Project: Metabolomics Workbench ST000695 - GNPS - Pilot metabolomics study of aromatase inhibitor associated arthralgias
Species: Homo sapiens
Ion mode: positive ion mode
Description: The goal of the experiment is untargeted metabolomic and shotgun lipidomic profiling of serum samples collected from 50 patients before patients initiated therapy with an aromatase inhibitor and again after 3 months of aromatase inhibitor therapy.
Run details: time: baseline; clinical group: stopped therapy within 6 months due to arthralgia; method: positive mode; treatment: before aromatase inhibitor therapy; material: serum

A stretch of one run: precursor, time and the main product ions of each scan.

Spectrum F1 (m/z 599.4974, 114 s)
59.0623/85, 185.0790/22, 195.0335/28, 219.1750/23, 237.0855/49, 319.1948/999, 337.1987/99, 337.2117/178, 372.2326/79, 496.3267/18
526.2800/36, 582.2930/38, 599.4896/675

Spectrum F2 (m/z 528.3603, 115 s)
59.0576/14, 104.1088/51, 131.0145/6, 161.0189/14, 219.0609/31, 313.2780/6, 334.1659/29, 339.2920/29, 351.2726/13, 353.1280/10
400.9362/7, 425.2561/72, 457.2047/19, 469.2862/329, 474.9858/8, 475.3903/12, 487.2030/172, 493.3787/16, 498.7727/8, 498.7916/8
511.3420/8, 511.3829/8, 511.4046/30, 528.3633/999

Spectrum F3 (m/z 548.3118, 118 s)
86.1023/19, 91.0564/6, 104.1074/16, 119.0862/93, 124.9994/11, 133.0657/12, 162.9620/8, 184.0716/193, 195.0369/54, 235.1529/13
243.0906/7, 263.1273/34, 307.1161/22, 397.2036/25, 407.3189/53, 488.1953/19, 489.2376/147, 530.3540/29, 531.1792/15, 531.2719/394
548.3103/999

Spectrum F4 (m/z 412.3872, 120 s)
57.0770/54, 59.0628/999, 87.0466/67, 100.1137/216, 131.0991/55, 149.0242/176, 150.0302/44, 185.1404/130, 217.0201/300, 218.0176/283
352.0298/180, 352.0616/180, 394.3343/95

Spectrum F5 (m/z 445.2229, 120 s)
59.0637/43, 109.0413/84, 155.0082/19, 161.0946/26, 225.0676/39, 239.0595/75, 385.2250/163, 403.2339/47, 445.2263/999

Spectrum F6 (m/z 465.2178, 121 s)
59.0634/35, 112.9979/32, 117.0109/29, 119.0858/147, 128.0628/15, 131.0871/72, 147.0259/57, 147.0889/20, 165.0473/49, 167.0606/51
195.0359/58, 197.0720/115, 207.0979/34, 213.0512/87, 220.1268/361, 222.1425/38, 223.1475/70, 225.0670/94, 235.1484/999, 237.1641/330
259.0106/56, 259.0199/67, 281.1101/147, 299.1203/97, 313.1359/175, 331.1452/663, 377.0963/20, 387.1964/20, 409.1127/126, 433.1482/91
434.2618/28, 447.1628/26, 448.1147/21, 448.2371/83, 448.3387/21, 465.2202/238

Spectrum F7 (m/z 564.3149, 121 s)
69.0383/44, 74.0993/76, 100.1137/123, 119.0856/657, 129.0517/80, 133.0632/337, 184.0727/71, 195.0392/172, 220.1227/169, 223.1580/79
235.1436/592, 237.1858/324, 251.1495/65, 251.1886/111, 279.1179/176, 279.2348/147, 313.1354/228, 313.1557/155, 331.1418/383, 339.2556/194
340.2566/588, 370.2215/34, 372.2269/68, 413.1769/36, 413.1989/904, 435.1635/61, 465.2200/328, 493.4074/78, 504.2775/118, 511.4064/159
529.4241/525, 529.4460/67, 546.3229/41, 547.2680/999, 547.4097/246, 547.4330/68

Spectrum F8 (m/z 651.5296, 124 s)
59.0632/163, 163.1123/37, 184.0722/43, 195.0345/44, 219.1798/26, 237.0856/27, 284.9641/12, 372.2268/27, 373.2281/20, 373.2483/15
511.3546/80, 531.1337/8, 533.3477/49, 595.2615/143, 651.5317/999

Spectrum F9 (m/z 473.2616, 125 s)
59.0629/127, 116.9677/13, 195.0356/72, 279.0908/56, 279.1023/16, 327.2936/13, 456.2410/5, 473.2642/999

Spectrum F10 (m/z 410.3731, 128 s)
59.0631/556, 69.0714/24, 71.0899/38, 113.1349/12, 115.0759/30, 127.1139/13, 149.0231/366, 167.0315/22, 167.0424/37, 195.0395/16
261.1413/27, 261.1512/14, 279.1628/28, 308.2286/30, 352.3260/42, 393.2167/118, 393.2305/50, 393.2426/22, 410.3736/999

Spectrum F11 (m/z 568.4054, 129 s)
59.0657/12, 104.1071/42, 184.0732/137, 374.3047/16, 492.3413/111, 510.3549/999, 533.4529/13

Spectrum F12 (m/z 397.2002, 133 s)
83.0526/37, 95.0831/10, 101.0673/30, 104.0638/21, 107.0865/10, 119.0858/699, 133.0643/110, 135.0844/104, 145.0987/24, 149.0230/62
150.0240/74, 157.1102/25, 173.0965/53, 175.0124/53, 199.1123/21, 207.0975/29, 216.9497/15, 231.0774/46, 249.0767/32, 256.9652/32
263.1299/155, 277.0282/50, 287.1493/51, 295.0351/52, 296.1950/52, 335.2929/237, 352.3058/38, 352.3248/246, 380.2104/59, 397.2008/999

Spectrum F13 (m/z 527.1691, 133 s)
89.0598/10, 133.0845/31, 134.0932/8, 148.1192/12, 177.1128/9, 223.0482/30, 224.0546/30, 322.0362/12, 327.1815/9, 327.2020/40
328.2043/33, 398.0704/23, 453.1118/11, 454.1279/106, 471.1101/59, 509.1923/11, 509.4031/30, 510.1870/287, 510.4081/42, 527.1715/999

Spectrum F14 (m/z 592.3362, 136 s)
59.0620/77, 60.0657/12, 119.0858/28, 159.1252/12, 263.1360/12, 277.2113/31, 279.2314/86, 295.1945/168, 313.2071/63, 340.2561/14
389.3474/12, 398.3537/25, 429.3603/23, 443.3532/21, 459.3559/31, 459.3871/13, 461.3560/17, 461.3711/40, 479.0462/45, 495.0769/304
513.0704/14, 521.4367/39, 531.2769/54, 532.3229/23, 534.2877/11, 536.0992/17, 539.4324/43, 539.4707/12, 551.1268/13, 551.1490/80
551.4362/172, 557.4551/489, 569.1483/45, 569.4479/12, 575.4654/232, 592.3371/999

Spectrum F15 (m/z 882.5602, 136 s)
119.0891/12, 133.0855/11, 151.1006/12, 177.1088/11, 195.1228/328, 352.3199/26, 377.3257/659, 393.0879/15, 394.3527/999, 531.2775/57
532.2753/90, 533.2809/83, 548.3028/40, 549.3036/13, 550.2984/46, 882.5580/75

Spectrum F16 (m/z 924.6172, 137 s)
133.0843/13, 195.1217/281, 377.3267/545, 393.0807/10, 394.3523/999, 510.3614/11, 531.2612/35, 531.2812/30, 548.2891/14, 924.6224/139

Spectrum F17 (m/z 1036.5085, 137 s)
119.0855/33, 263.1276/17, 307.1181/24, 397.2022/53, 411.1820/31, 489.2173/17, 506.3687/10, 531.2740/999, 547.2705/15, 548.2981/423
1036.5084/308

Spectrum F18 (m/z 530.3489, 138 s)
104.1093/197, 144.1093/44, 146.9826/134, 197.1493/26, 274.2752/999, 311.2976/130, 471.2745/649, 471.2977/971, 489.1377/82, 489.2198/41
489.2329/122

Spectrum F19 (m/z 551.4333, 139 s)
59.0649/14, 119.0856/219, 120.0889/136, 121.0960/15, 133.0620/57, 134.0622/15, 134.0715/13, 135.0778/33, 235.1565/14, 236.1509/14
237.1624/40, 238.1592/14, 262.1093/14, 263.1241/34, 266.1232/14, 266.1395/19, 279.1304/35, 280.1324/20, 295.1940/868, 308.1185/21
309.1251/23, 309.1393/21, 310.1405/60, 313.2052/366, 331.2122/24, 398.2028/41, 399.2043/27, 400.1979/18, 400.2216/47, 413.1795/18
414.1941/89, 491.2240/58, 516.3046/27, 533.2889/61, 534.2829/999, 551.4341/831

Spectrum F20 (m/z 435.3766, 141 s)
59.0633/999, 195.0378/95, 229.0039/284, 279.2294/171, 377.2031/99, 417.3232/802, 417.3581/70

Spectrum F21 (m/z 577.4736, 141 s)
119.0850/320, 120.0887/99, 121.0994/22, 133.0653/62, 134.0667/26, 185.1194/21, 195.0352/63, 235.1486/18, 263.1273/115, 264.1300/71
279.1208/13, 279.2350/29, 280.1163/19, 297.2396/20, 307.1152/22, 308.1215/29, 375.3696/24, 377.3462/15, 391.3603/35, 397.1998/68
398.2044/105, 411.1833/49, 412.1890/51, 435.3618/13, 447.3852/14, 457.1676/16, 457.1987/22, 517.2566/26, 523.4366/24, 531.2710/70
532.2768/999, 541.4633/17, 559.4423/20, 559.4756/201, 560.3103/23, 577.4799/672

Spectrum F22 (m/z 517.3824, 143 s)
223.0469/54, 237.1444/121, 237.1611/24, 239.1636/40, 301.2079/27, 303.2290/72, 321.2343/46, 387.1634/10, 397.2095/21, 405.1175/72
405.1428/10, 461.1861/277, 461.2145/22, 517.3894/999

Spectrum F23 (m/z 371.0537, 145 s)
59.0619/148, 59.0678/37, 114.9497/42, 116.9662/181, 134.9792/34, 152.9894/61, 159.0008/21, 159.0106/7, 170.9964/7, 195.0354/512
232.9864/26, 266.9941/64, 268.9438/32, 268.9625/28, 285.0034/10, 293.0067/97, 294.9965/68, 310.9982/17, 311.0069/60, 311.0598/30
329.0154/220, 353.1863/11, 355.0733/42, 371.0550/999

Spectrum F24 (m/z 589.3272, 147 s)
59.0628/130, 119.0853/5, 531.2719/13, 587.4330/9, 589.3254/999

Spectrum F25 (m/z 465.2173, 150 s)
119.0874/100, 131.0817/42, 145.1024/22, 167.0573/35, 195.0328/76, 197.0721/64, 205.0982/117, 220.1258/351, 223.1506/216, 225.0606/55
235.1496/761, 237.1615/262, 251.1492/105, 281.1120/46, 331.1446/999, 361.2007/87, 385.2982/36, 465.2149/216

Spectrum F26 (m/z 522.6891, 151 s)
69.0727/43, 86.0998/47, 104.1090/275, 125.0036/153, 166.0601/34, 184.0753/999, 341.3013/48, 445.2784/28, 459.2126/575, 477.2471/57
491.7932/87, 504.3224/29, 504.3525/318, 505.4101/29, 506.3492/132

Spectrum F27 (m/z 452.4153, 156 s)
89.0611/130, 133.0865/212, 151.0969/22, 177.1126/57, 195.1228/28, 239.1500/999, 435.3687/417

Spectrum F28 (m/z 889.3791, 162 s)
59.0632/73, 116.9683/17, 184.0755/24, 195.0365/259, 253.0905/999, 253.1331/11, 524.3883/10, 525.3647/10, 532.2744/45, 599.7986/11
637.2687/17, 637.3006/20, 638.3019/45, 659.3000/70, 695.3549/271, 871.5645/59, 889.3877/323

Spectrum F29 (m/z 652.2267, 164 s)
184.0769/69, 184.0847/14, 635.2884/999

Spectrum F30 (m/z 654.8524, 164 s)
337.0253/75, 393.0874/73, 469.1182/43, 525.1806/230, 526.1839/17, 581.2419/757, 582.2467/91, 635.2620/12, 637.3038/999, 638.3109/278
